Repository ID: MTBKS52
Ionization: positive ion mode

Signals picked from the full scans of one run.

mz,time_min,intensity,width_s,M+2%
656.621,14.81,6.1e0,7,-
623.645,14.81,5.1e0,4,-
433.234,14.82,8.1e0,4,-
562.537,14.82,1.2e1,7,-
565.565,14.82,8.1e0,5,-
109.521,14.82,7.1e0,5,-
117.960,14.83,1.2e1,7,-
927.275,14.83,8.1e0,6,-
304.974,14.83,8.1e0,4,-
186.985,14.84,3.7e1,10,-
113.969,14.84,1.1e1,4,-
518.489,14.84,8.1e0,8,-
160.988,14.84,5.3e0,2,-
531.388,14.84,3.0e0,4,-
145.962,14.85,3.4e1,12,-
564.561,14.85,1.3e1,6,-
453.778,14.85,9.1e0,5,-
625.640,14.85,7.1e0,3,-
161.975,14.85,4.1e0,6,-
660.641,14.86,1.2e1,5,-
568.589,14.86,1.2e1,4,-
137.970,14.86,9.1e0,8,-
539.206,14.87,3.0e1,5,-
314.918,14.87,5.1e0,6,-
452.427,14.87,9.1e0,4,-
565.565,14.87,8.1e0,5,-
271.109,14.87,8.1e0,4,-
626.676,14.87,5.1e0,4,-
505.257,14.88,2.3e1,4,-
524.518,14.88,1.9e1,6,-
542.227,14.88,1.0e1,6,-
182.196,14.88,9.1e0,8,-
617.614,14.88,6.1e0,3,-
579.240,14.88,4.1e0,5,-
102.090,14.88,3.0e0,5,-
115.967,14.89,3.2e1,7,-
241.890,14.89,2.4e1,4,-
100.081,14.89,3.1e0,3,-
570.496,14.90,9.1e0,5,-
928.238,14.90,7.1e0,6,-
576.558,14.91,1.0e1,5,-
525.522,14.91,6.8e0,5,-
507.277,14.92,2.1e1,6,-
592.594,14.92,1.9e1,5,-
102.131,14.92,1.7e1,4,-
498.513,14.92,1.4e1,6,-
526.546,14.92,1.4e1,5,-
538.562,14.92,1.2e1,5,-
540.462,14.92,8.1e0,4,-
646.631,14.93,1.0e1,4,-
535.527,14.93,7.1e0,5,-
295.904,14.93,6.4e0,6,-
223.993,14.93,3.4e1,10,-
258.893,14.93,7.4e0,3,-
149.025,14.93,6.3e0,5,-
110.022,14.94,1.6e1,13,-
618.596,14.94,1.4e1,4,-
544.498,14.94,1.1e1,6,-
601.606,14.94,6.9e0,4,-
505.268,14.95,2.2e1,5,-
539.545,14.95,1.3e1,7,-
637.300,14.95,1.2e1,7,-
632.599,14.96,1.3e1,3,-
522.514,14.97,2.2e1,10,-
536.537,14.97,1.4e1,5,-
578.576,14.97,1.4e1,3,-
660.654,14.97,9.1e0,5,-
124.972,14.97,6.1e0,6,-
142.990,14.98,3.1e1,3,-
100.963,14.98,2.1e1,4,-
541.211,14.99,2.4e1,8,-
564.556,14.99,2.2e1,5,-
580.598,14.99,1.7e1,5,-
102.131,14.99,1.3e1,4,-
520.467,14.99,1.2e1,4,-
621.615,14.99,1.0e1,3,-
102.512,14.99,9.1e0,5,-
447.260,15.00,3.0e1,3,-
101.010,15.00,3.0e1,7,-
114.022,15.00,1.8e1,6,-
313.912,15.00,1.5e1,5,-
285.925,15.00,1.0e1,5,-
676.652,15.00,9.1e0,4,-
495.486,15.01,9.1e0,6,-
682.659,15.01,5.1e0,4,-
510.498,15.02,1.4e1,6,-
627.678,15.02,6.1e0,5,-
110.018,15.04,3.0e1,7,-
256.920,15.04,1.8e1,3,-
480.455,15.04,1.4e1,3,-
124.967,15.04,1.3e1,4,-
460.752,15.04,5.1e0,7,-
282.921,15.04,5.1e0,6,-
648.652,15.05,1.5e1,6,-
468.465,15.05,1.0e1,4,-
454.442,15.05,4.1e0,6,-
185.995,15.06,1.2e1,5,-
101.967,15.06,1.0e1,6,-
178.996,15.07,9.1e0,5,-
542.556,15.07,8.4e0,5,-
617.617,15.07,8.1e0,5,-
111.118,15.07,7.5e0,5,-
692.682,15.08,1.2e1,3,-
609.612,15.08,8.2e0,4,-
533.512,15.08,7.1e0,5,-
113.967,15.09,1.7e1,5,-
465.271,15.09,1.4e1,5,-
241.892,15.09,2.4e1,5,-
494.482,15.09,1.8e1,11,-
715.195,15.09,1.3e1,4,-
636.616,15.09,1.2e1,4,-
676.663,15.09,1.0e1,4,-
111.683,15.09,9.5e0,5,-
480.467,15.09,9.1e0,5,-
497.513,15.09,8.1e0,3,-
109.520,15.09,6.1e0,4,-
313.910,15.10,2.2e1,5,-
508.498,15.10,2.1e1,4,-
156.990,15.10,2.0e1,10,-
100.963,15.10,1.9e1,3,-
588.557,15.11,1.5e1,5,-
111.282,15.11,9.7e0,8,-
664.671,15.11,9.4e0,2,-
105.954,15.11,7.1e0,6,-
590.589,15.13,2.3e1,6,-
534.513,15.13,2.0e1,4,-
258.917,15.13,1.7e1,4,-
485.303,15.13,1.2e1,3,-
101.511,15.14,3.8e1,37,-
568.589,15.14,1.6e1,6,-
630.610,15.14,1.1e1,3,-
700.646,15.14,1.1e1,3,-
541.214,15.15,2.7e1,4,-
110.022,15.15,2.5e1,16,-
562.529,15.15,2.4e1,6,-
494.473,15.15,1.6e1,6,-
131.535,15.15,1.3e1,6,-
157.085,15.15,9.1e0,3,-
508.278,15.15,8.1e0,4,-
453.791,15.15,3.0e1,9,-
524.521,15.15,2.3e1,6,-
591.593,15.15,9.1e0,5,-
678.708,15.15,8.1e0,6,-
509.513,15.15,5.8e0,6,-
690.683,15.16,8.3e0,5,-
102.013,15.16,6.1e0,4,-
142.991,15.17,2.9e1,6,-
114.018,15.17,2.8e1,19,-
618.610,15.17,1.8e1,5,-
577.560,15.17,1.2e1,5,-
124.088,15.17,7.1e0,5,-
596.607,15.18,2.3e1,5,-
608.632,15.18,1.8e1,6,-
113.971,15.18,1.5e1,13,-
589.565,15.18,1.2e1,7,-
546.513,15.19,2.1e1,8,-
676.678,15.19,1.2e1,4,-
629.597,15.19,7.1e0,4,-
507.460,15.19,6.1e0,5,-
552.545,15.20,2.5e1,5,-
103.961,15.20,1.3e1,3,-
157.095,15.20,6.6e0,3,-
138.983,15.20,3.5e1,12,-
244.890,15.20,3.2e1,4,-
632.630,15.20,2.3e1,3,-
588.570,15.20,1.8e1,6,-
154.980,15.20,1.5e1,5,-
182.190,15.20,1.0e1,5,-
338.349,15.21,2.3e1,5,-
622.642,15.21,2.1e1,4,-
580.579,15.21,1.9e1,5,-
156.995,15.21,1.8e1,6,-
549.528,15.21,1.5e1,3,-
102.509,15.21,1.4e1,5,-
615.561,15.21,9.8e0,3,-
614.497,15.21,7.6e0,6,-
157.000,15.22,1.9e1,4,-
677.694,15.22,1.2e1,3,-
567.565,15.22,8.8e0,3,-
166.000,15.23,3.6e1,5,-
536.522,15.23,2.9e1,4,-
590.573,15.23,2.8e1,5,-
648.654,15.23,2.2e1,7,-
541.214,15.23,2.1e1,4,-
494.479,15.23,1.8e1,6,-
565.570,15.23,1.8e1,5,-
100.965,15.23,1.7e1,3,-
520.488,15.23,1.7e1,4,-
518.479,15.23,1.6e1,3,-
553.561,15.23,1.3e1,7,-
674.671,15.23,1.3e1,8,-
587.542,15.23,1.0e1,4,-
570.643,15.23,8.1e0,5,-
716.208,15.23,7.1e0,4,-
286.916,15.24,2.1e1,5,-
496.483,15.24,1.6e1,3,-
605.596,15.24,1.6e1,6,-
102.125,15.24,1.2e1,5,-
495.474,15.24,8.1e0,8,-
136.028,15.24,7.3e0,4,-
